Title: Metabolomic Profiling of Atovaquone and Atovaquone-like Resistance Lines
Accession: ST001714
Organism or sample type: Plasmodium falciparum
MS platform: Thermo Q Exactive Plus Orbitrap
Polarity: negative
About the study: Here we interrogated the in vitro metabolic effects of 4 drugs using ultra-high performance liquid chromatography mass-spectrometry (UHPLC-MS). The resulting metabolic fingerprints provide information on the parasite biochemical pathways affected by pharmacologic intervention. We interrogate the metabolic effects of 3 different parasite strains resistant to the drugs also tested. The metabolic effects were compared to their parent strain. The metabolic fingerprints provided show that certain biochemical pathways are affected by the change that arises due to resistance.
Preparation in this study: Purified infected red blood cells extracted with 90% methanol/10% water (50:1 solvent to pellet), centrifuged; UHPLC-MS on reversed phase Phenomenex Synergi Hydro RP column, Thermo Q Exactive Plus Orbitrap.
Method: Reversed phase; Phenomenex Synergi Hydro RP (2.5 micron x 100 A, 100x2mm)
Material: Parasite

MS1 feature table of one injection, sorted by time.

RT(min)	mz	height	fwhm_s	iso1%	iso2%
15.19	182.118	2.7e5	13	13	-
15.19	232.119	1.7e5	32	-	-
15.19	233.103	1.4e5	42	-	-
15.19	285.255	1.3e5	17	-	-
15.19	246.135	1.2e5	27	-	-
15.19	227.148	9.7e4	19	-	-
15.19	315.237	9.3e4	8	-	-
15.19	230.103	8.3e4	28	-	-
15.19	206.119	7.0e4	13	-	-
15.19	229.144	5.0e4	27	-	-
15.22	115.076	1.8e5	11	-	-
15.22	295.203	5.6e4	13	-	-
15.23	391.273	1.2e5	11	-	-
15.24	355.297	7.0e4	16	-	-
15.25	330.265	7.3e4	25	-	-
15.25	361.271	6.8e4	13	-	-
15.25	306.192	5.2e4	17	-	-
15.25	284.145	5.1e4	12	-	-
15.25	350.180	5.0e4	8	-	-
15.25	356.244	4.6e4	7	-	-
15.26	326.158	1.2e5	7	-	-
15.26	227.176	5.5e4	23	-	-
15.27	289.166	2.0e5	28	16	-
15.27	138.092	1.9e5	12	-	-
15.27	282.148	1.9e5	11	-	-
15.27	287.198	1.9e5	13	15	-
15.27	212.129	1.8e5	37	-	-
15.27	175.061	1.5e5	7	-	-
15.27	282.207	1.4e5	23	17	-
15.27	406.281	1.2e5	11	23	-
15.27	151.040	9.3e4	16	-	-
15.28	357.276	2.9e5	14	22	-
15.28	415.318	1.6e5	13	-	-
15.28	213.077	1.4e5	7	-	-
15.28	213.113	1.2e5	18	-	-
15.28	473.323	8.9e4	7	-	-
15.28	273.182	8.9e4	23	-	-
15.28	297.255	8.8e4	14	-	-
15.28	355.260	7.4e4	19	-	-
15.28	269.088	6.9e4	38	-	-
